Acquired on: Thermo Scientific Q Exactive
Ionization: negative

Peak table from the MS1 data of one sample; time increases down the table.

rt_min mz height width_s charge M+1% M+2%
2.64 113.024 6.3e5 6 - - -
2.64 286.138 5.8e5 5 - - -
2.64 230.112 5.7e5 5 - - -
2.64 309.280 5.5e5 4 - - -
2.64 547.276 5.1e5 2 - - -
2.64 332.180 4.9e5 3 - - -
2.65 314.133 1.5e6 6 - - -
2.65 149.061 8.5e5 7 - - -
2.65 181.087 6.8e5 6 - - -
2.65 85.029 6.2e5 8 - - -
2.65 151.076 1.2e6 6 - - -
2.65 361.224 8.8e5 9 - - -
2.65 197.118 8.5e5 11 - - -
2.65 138.020 4.9e5 6 - - -
2.65 307.265 4.6e5 4 - - -
2.66 115.040 1.5e6 12 - - -
2.66 129.092 1.3e6 8 - - -
2.66 419.193 9.7e5 8 - - -
2.66 333.193 7.2e5 5 - - -
2.66 193.087 6.2e5 3 - - -
2.66 223.098 6.1e5 10 - - -
2.66 211.061 6.0e5 5 - - -
2.66 290.133 5.6e5 5 - - -
2.66 201.113 1.6e6 9 - - -
2.66 215.165 1.5e6 5 - - -
2.66 111.045 1.4e6 9 - - -
2.66 347.208 1.3e6 8 - - -
2.66 331.213 1.1e6 9 - - -
2.66 461.276 9.7e5 9 - - -
2.66 131.071 9.1e5 7 - - -
2.66 330.164 8.7e5 9 - - -
2.66 141.056 8.1e5 9 - - -
2.66 405.287 7.6e5 3 - - -
2.66 235.098 7.5e5 4 - - -
2.66 345.119 6.5e5 7 - - -
2.66 111.082 5.2e5 5 - - -
2.66 360.211 4.9e5 3 - - -
2.67 339.145 1.6e6 15 - - -
2.67 281.103 1.6e6 9 - - -
2.67 491.359 1.5e6 4 - - -
2.67 447.224 1.5e6 8 - - -
2.67 479.374 1.4e6 4 1 35 -
2.67 123.045 1.1e6 12 - - -
2.67 477.271 1.0e6 8 - - -
2.67 73.029 9.3e5 22 - - -
2.67 395.244 9.1e5 5 - - -
2.67 359.245 8.7e5 13 - - -
2.67 369.265 6.6e5 9 - - -
2.67 109.066 6.5e5 6 - - -
2.67 203.056 6.3e5 8 - - -
2.67 349.151 5.8e5 3 - - -
2.67 237.113 5.0e5 5 - - -
2.67 531.318 4.8e5 3 - - -
2.67 681.378 4.4e5 3 - - -
2.67 183.066 1.4e6 9 - - -
2.67 185.046 1.2e6 7 - - -
2.67 195.066 1.1e6 6 - - -
2.67 417.251 9.6e5 6 - - -
2.67 183.103 8.3e5 9 - - -
2.67 311.223 5.5e5 3 - - -
2.67 459.188 5.2e5 3 - - -
2.67 330.128 4.5e5 2 - - -
2.68 209.118 8.8e5 8 - - -
2.68 346.196 7.1e5 6 - - -
2.68 101.061 6.4e5 9 - - -
2.68 287.223 6.1e5 4 - - -
2.68 375.203 1.8e6 7 - - -
2.68 216.096 1.5e6 6 - - -
2.68 461.251 1.4e6 3 2 74 -
2.68 391.162 8.0e5 5 - - -
2.68 244.127 8.0e5 7 - - -
2.68 258.143 7.9e5 8 - - -
2.68 503.251 7.4e5 10 - - -
2.68 302.169 5.8e5 4 - - -
2.68 433.245 5.6e5 5 - - -
2.68 348.175 5.5e5 2 - - -
2.68 405.250 5.5e5 3 - - -
2.68 378.141 5.1e5 3 - - -
2.68 923.504 4.8e5 2 - - -
2.69 167.071 1.2e6 8 - - -
2.69 389.147 8.2e5 5 - - -
2.69 449.204 4.7e5 1 - - -
2.69 121.066 4.6e5 4 - - -
2.69 139.076 1.6e6 8 - - -
2.69 187.061 1.1e6 14 - - -
2.69 411.204 5.9e5 3 - - -
2.69 143.035 5.3e5 4 - - -
2.70 127.040 1.8e6 12 - - -
2.70 361.151 1.5e6 9 - - -
2.70 199.061 1.3e6 9 - - -
2.70 141.092 9.8e5 6 - - -
2.70 885.550 9.1e5 4 1 60 -
2.70 123.082 7.8e5 6 - - -
2.70 857.519 7.0e5 4 - - -
2.70 305.125 6.6e5 3 - - -
2.70 291.145 6.2e5 3 - - -
2.70 97.030 6.1e5 7 - - -
2.70 173.082 5.6e5 6 - - -
2.70 143.071 1.8e6 33 - - -
2.70 289.166 1.7e6 6 - - -
2.70 217.072 1.4e6 4 - - -
2.70 203.093 1.4e6 6 - - -
2.70 171.066 1.4e6 6 - - -
2.70 195.103 1.3e6 8 - - -
2.70 377.183 1.3e6 5 - - -
2.70 137.061 1.2e6 9 - - -
2.70 115.076 1.2e6 8 - - -
2.70 299.027 1.1e6 3 - - -
2.70 139.040 8.7e5 7 - - -
2.70 151.040 7.6e5 4 - - -
2.70 155.108 7.6e5 6 - - -
2.70 90.019 6.5e5 6 - - -
2.70 146.025 5.7e5 2 - - -
2.70 461.237 5.0e5 1 - - -
2.71 247.119 1.1e6 5 - - -
2.71 307.140 1.0e6 3 - - -
2.71 321.156 1.7e6 3 - - -
2.71 245.140 1.0e6 9 - - -
2.71 275.150 7.5e5 7 - - -
2.71 405.132 6.6e5 3 - - -
2.72 261.135 1.5e6 6 - - -
2.72 261.098 1.3e6 7 - - -
2.72 439.283 9.6e5 3 - - -
2.72 319.177 6.9e5 4 - - -
2.72 231.124 5.1e5 6 - - -
2.72 451.212 1.5e6 3 1 31 -
2.72 421.164 1.4e6 3 - - -
2.72 395.184 1.4e6 3 - - -
2.72 291.101 1.4e6 3 - - -
2.72 251.069 1.3e6 3 - - -
2.72 289.085 1.2e6 2 - - -
2.72 395.148 1.2e6 3 - - -
2.72 305.117 1.1e6 2 - - -
2.72 377.137 1.1e6 3 - - -
2.72 467.206 1.0e6 3 - - -
2.72 437.195 9.2e5 3 - - -
2.72 347.126 8.9e5 2 - - -
2.72 339.122 8.7e5 3 - - -
2.72 435.179 8.6e5 3 - - -
2.72 335.091 8.0e5 4 - - -
2.72 425.159 7.4e5 4 - - -
2.72 439.211 7.3e5 3 - - -
2.72 323.163 7.0e5 2 - - -
2.72 509.253 6.9e5 2 - - -
2.72 580.363 6.6e5 2 - - -
2.72 409.200 6.4e5 3 - - -
2.72 283.096 6.1e5 2 - - -
2.72 453.191 6.1e5 3 - - -
2.72 263.106 6.0e5 2 - - -
2.72 525.248 5.9e5 2 - - -
2.72 375.121 5.8e5 2 - - -
2.72 419.148 5.5e5 3 - - -
2.72 433.163 5.1e5 3 - - -
2.72 355.249 5.1e5 6 - - -
2.72 435.144 5.0e5 3 - - -
2.72 337.179 4.3e5 1 - - -
2.73 363.122 1.8e6 3 - - -
2.73 379.153 1.6e6 3 - - -
2.73 407.148 1.5e6 4 - - -
2.73 293.117 1.5e6 3 - - -
2.73 349.106 1.5e6 3 - - -
2.73 337.107 1.5e6 3 - - -
2.73 379.117 1.3e6 4 - - -
2.73 277.085 1.3e6 3 - - -
2.73 391.153 1.3e6 2 - - -
2.73 259.155 1.2e6 6 - - -
2.73 363.158 1.2e6 2 - - -
2.73 127.077 1.1e6 6 - - -
2.73 305.080 1.1e6 3 - - -
2.73 351.158 1.1e6 3 - - -
2.73 397.164 9.8e5 2 - - -
2.73 333.111 9.7e5 2 - - -
2.73 465.190 9.5e5 3 - - -
2.73 337.216 9.4e5 4 - - -
2.73 325.143 9.4e5 2 - - -
2.73 381.169 9.3e5 2 - - -
2.73 465.226 9.2e5 3 - - -
2.73 449.195 9.1e5 3 - - -
2.73 263.070 8.8e5 3 - - -
2.73 453.226 8.3e5 3 - - -
2.73 297.111 8.3e5 2 - - -
2.73 265.085 8.3e5 3 - - -
2.73 451.175 8.2e5 4 - - -
2.73 437.159 8.1e5 4 - - -
2.73 379.188 8.0e5 2 - - -
2.73 367.117 8.0e5 4 - - -
2.73 479.206 7.8e5 3 - - -
2.73 317.197 7.7e5 9 - - -
2.73 323.108 7.3e5 3 - - -
2.73 337.124 7.2e5 2 - - -
2.73 377.173 6.9e5 3 - - -
2.73 335.163 6.5e5 3 - - -
2.73 421.200 6.2e5 2 - - -
2.73 237.090 6.1e5 3 - - -
2.73 469.221 6.1e5 3 - - -
2.73 435.215 6.0e5 2 - - -
2.73 351.105 5.6e5 2 - - -
2.73 265.121 5.5e5 2 - - -
2.73 303.101 5.5e5 2 - - -
2.73 319.132 5.4e5 3 - - -
2.73 311.091 5.2e5 3 - - -
2.73 493.221 5.1e5 2 - - -
2.73 463.175 5.0e5 2 - - -
2.73 507.236 4.5e5 3 - - -
2.73 381.150 4.5e5 2 - - -
2.73 477.190 4.4e5 2 - - -
2.73 495.237 4.3e5 2 - - -
2.73 419.184 4.0e5 2 - - -
2.73 423.180 1.6e6 4 - - -
2.73 237.054 1.4e6 3 - - -
2.73 341.138 1.3e6 3 - - -
2.73 281.116 1.2e6 3 - - -
2.73 295.132 1.1e6 3 - - -
2.73 355.153 1.1e6 2 - - -
2.73 367.153 1.0e6 4 - - -
2.73 381.133 9.2e5 4 - - -
2.73 319.096 9.1e5 3 - - -
2.73 353.174 8.7e5 2 - - -
2.73 339.158 8.6e5 3 - - -
2.73 423.143 8.2e5 3 - - -
2.73 405.168 7.0e5 2 - - -
2.73 281.097 6.5e5 3 - - -
2.73 309.075 5.7e5 3 - - -
2.73 449.175 5.5e5 3 - - -
2.73 311.108 5.2e5 3 - - -
2.73 397.199 5.2e5 2 - - -
2.73 347.091 4.7e5 3 - - -
2.73 295.113 4.7e5 2 - - -
2.73 279.137 4.6e5 3 - - -
2.73 481.185 4.0e5 2 - - -
2.74 217.108 8.0e5 13 - - -
2.74 481.222 7.8e5 3 - - -
2.74 172.041 5.2e5 4 - - -
2.74 632.301 4.7e5 6 - - -
2.74 524.300 1.7e6 5 1 26 29
2.74 323.091 1.6e6 5 - - -
2.74 159.066 1.6e6 7 - - -
2.74 257.176 1.5e6 4 - - -
2.74 411.180 1.3e6 3 - - -
2.74 427.170 1.2e6 3 - - -
2.74 367.134 1.0e6 3 - - -
2.74 571.290 9.2e5 4 - - -
2.74 478.295 8.3e5 5 - - -
2.74 568.268 6.1e5 4 - - -
2.74 620.337 5.3e5 3 - - -
2.74 321.075 5.2e5 4 - - -
2.74 325.106 5.0e5 3 - - -
2.74 291.065 4.9e5 4 - - -
2.74 429.166 4.3e5 2 - - -
2.74 283.192 3.0e5 3 - - -
2.75 561.334 1.3e6 5 - - -
2.75 476.279 1.2e6 5 - - -
2.75 281.080 8.1e5 4 - - -
2.75 279.065 7.4e5 4 - - -
2.75 496.268 7.3e5 5 - - -
2.75 425.195 5.1e5 3 - - -
2.75 508.341 5.1e5 5 - - -
2.75 544.318 4.1e5 5 - - -
2.75 143.035 3.8e5 4 - - -
2.75 325.087 5.2e5 3 - - -
2.75 192.067 4.4e5 5 - - -
2.76 816.533 1.2e6 26 - - -
2.76 273.171 9.7e5 6 - - -
2.76 145.051 5.2e5 25 - - -
2.76 253.085 3.6e5 7 - - -
2.76 203.056 2.9e5 20 - - -
2.76 227.166 2.5e5 7 - - -
2.77 840.533 8.8e5 25 1 59 50
2.77 528.309 6.7e5 4 - - -
2.77 557.322 6.4e5 4 - - -
2.77 173.004 3.5e5 47 - - -
2.77 534.306 2.9e5 3 - - -
2.77 339.210 6.1e5 8 - - -
2.77 135.895 3.4e5 5 - - -
2.77 275.481 2.5e5 13 - - -
2.78 125.946 1.7e6 17 - - -
2.78 166.835 2.2e5 8 - - -
2.78 407.990 6.3e5 18 - - -
2.78 162.843 6.1e5 8 - - -
2.78 315.210 3.7e5 8 - - -
2.79 319.241 1.6e6 9 1 20 34
2.79 291.210 8.8e5 6 - - -
2.79 302.982 3.4e5 13 - - -
2.79 409.987 8.8e5 18 - - -
2.79 136.892 7.7e5 7 - - -
2.79 382.487 4.9e5 16 - - -
2.79 410.985 3.8e5 16 - - -
2.79 293.207 3.1e5 6 - - -
2.80 123.949 1.6e6 17 - - -
2.80 462.990 1.2e6 23 - - -
2.80 246.983 9.9e5 23 - - -
2.80 305.977 5.9e5 23 - - -
2.80 164.840 5.6e5 8 - - -
2.80 408.988 4.2e5 13 - - -
2.80 490.490 4.0e5 17 - - -
2.80 317.226 3.5e5 7 - - -
2.80 269.249 2.4e5 20 - - -
2.80 516.991 2.2e5 13 - - -
2.80 352.989 3.3e5 20 - - -
2.80 277.479 2.2e5 9 - - -
2.81 836.009 2.6e5 8 - - -
2.81 299.986 8.9e5 23 - - -
2.81 127.944 5.6e5 17 - - -
2.81 463.988 5.5e5 16 - - -
2.81 461.991 5.1e5 16 - - -
2.81 436.488 3.7e5 15 - - -
2.81 127.017 3.6e5 15 - - -
2.81 285.271 2.2e5 23 - - -
2.82 354.986 1.3e6 20 - - -
2.82 74.940 1.0e6 22 - - -
2.82 91.967 5.6e5 16 - - -
2.82 353.988 4.2e5 16 - - -
2.82 598.494 2.2e5 16 - - -
2.82 106.923 8.6e5 19 - - -
2.82 108.920 8.4e5 17 - - -
2.82 460.993 7.9e5 23 - - -
2.82 383.485 5.3e5 13 - - -
2.82 381.488 3.7e5 16 - - -
2.82 491.488 3.4e5 14 - - -
2.82 434.491 2.3e5 11 - - -
2.82 137.024 2.3e5 21 - - -
2.83 355.985 1.1e6 17 - - -
2.83 515.993 4.2e5 19 - - -
2.83 110.917 3.2e5 16 - - -
2.84 303.980 1.5e6 23 - - -
2.84 250.977 1.1e6 22 - - -
2.84 327.486 6.1e5 16 - - -
2.84 358.981 5.8e5 19 - - -
2.84 248.980 1.7e6 23 - - -
2.84 464.987 8.8e5 23 - - -
2.84 488.493 3.5e5 16 - - -
2.85 489.491 4.0e5 12 - - -
2.85 384.484 3.9e5 10 - - -
2.85 517.990 3.7e5 18 - - -
2.85 159.030 2.8e5 23 - - -
2.85 498.991 2.3e5 13 - - -
2.85 498.325 2.2e5 7 - - -
2.87 252.974 3.8e5 20 - - -
2.87 356.983 1.4e6 19 - - -
2.87 328.485 1.2e6 19 - - -
2.87 199.970 7.2e5 23 - - -
2.87 331.480 6.6e5 19 - - -
2.87 838.006 2.8e5 14 - - -
2.87 623.997 2.5e5 20 - - -
2.88 411.984 5.1e5 20 - - -
2.88 466.984 3.6e5 23 - - -
2.88 332.479 3.3e5 12 - - -
2.88 357.982 5.9e5 18 - - -
2.88 624.995 2.3e5 14 - - -
2.89 329.483 1.3e6 18 - - -
2.89 330.482 1.1e6 19 - - -
2.91 123.045 2.5e5 16 - - -
2.92 596.496 2.7e5 14 - - -
2.92 277.130 2.6e5 28 - - -
2.92 597.495 2.2e5 19 - - -
2.92 218.104 1.5e6 24 - - -
2.92 464.302 4.4e5 16 1 30 -
2.93 92.035 3.6e5 28 - - -
2.93 173.082 2.2e5 19 - - -
2.94 189.041 5.3e5 24 - - -
2.96 105.038 2.9e5 30 - - -
2.96 108.030 2.5e5 21 - - -
2.96 146.867 2.4e5 20 - - -
2.97 103.040 4.5e5 32 - - -
2.97 117.056 2.9e5 47 - - -
2.97 131.071 2.6e5 26 - - -
2.98 123.049 3.6e5 24 - - -
2.98 100.023 2.5e5 23 - - -
2.98 144.013 2.4e5 22 - - -
2.99 75.009 1.1e6 46 - - -
2.99 151.040 2.3e5 45 - - -
3.00 792.533 4.9e5 26 - - -
3.01 96.922 7.4e5 50 - - -
3.01 817.536 5.6e5 26 1 82 -
3.01 254.080 2.8e5 27 - - -
3.01 134.047 2.8e5 51 - - -
3.01 844.566 2.6e5 24 - - -
3.01 159.086 2.6e5 27 - - -
3.01 158.082 3.3e5 22 - - -
3.04 198.954 3.0e5 27 - - -
3.04 118.970 2.4e5 42 - - -
3.05 144.870 2.5e5 20 - - -
3.05 210.932 2.4e5 31 - - -
3.06 200.932 2.2e5 39 - - -
3.09 99.009 2.3e5 22 - - -
3.09 121.031 2.3e5 25 - - -
3.09 106.041 2.3e5 2 - - -
3.10 116.973 6.9e5 43 - - -
3.10 120.038 2.3e5 56 - - -
3.11 330.919 2.2e5 33 - - -
3.16 840.577 3.0e5 23 1 53 -
3.18 208.935 5.4e5 39 - - -
3.20 130.087 1.2e6 50 - - -
3.23 106.041 3.8e5 2 - - -
3.24 116.072 7.6e5 50 - - -
3.24 179.038 3.6e5 44 - - -
3.24 94.981 3.8e5 23 - - -
3.24 119.017 3.0e5 41 - - -
3.26 86.000 1.7e6 25 - - -
3.26 159.066 2.8e5 10 - - -
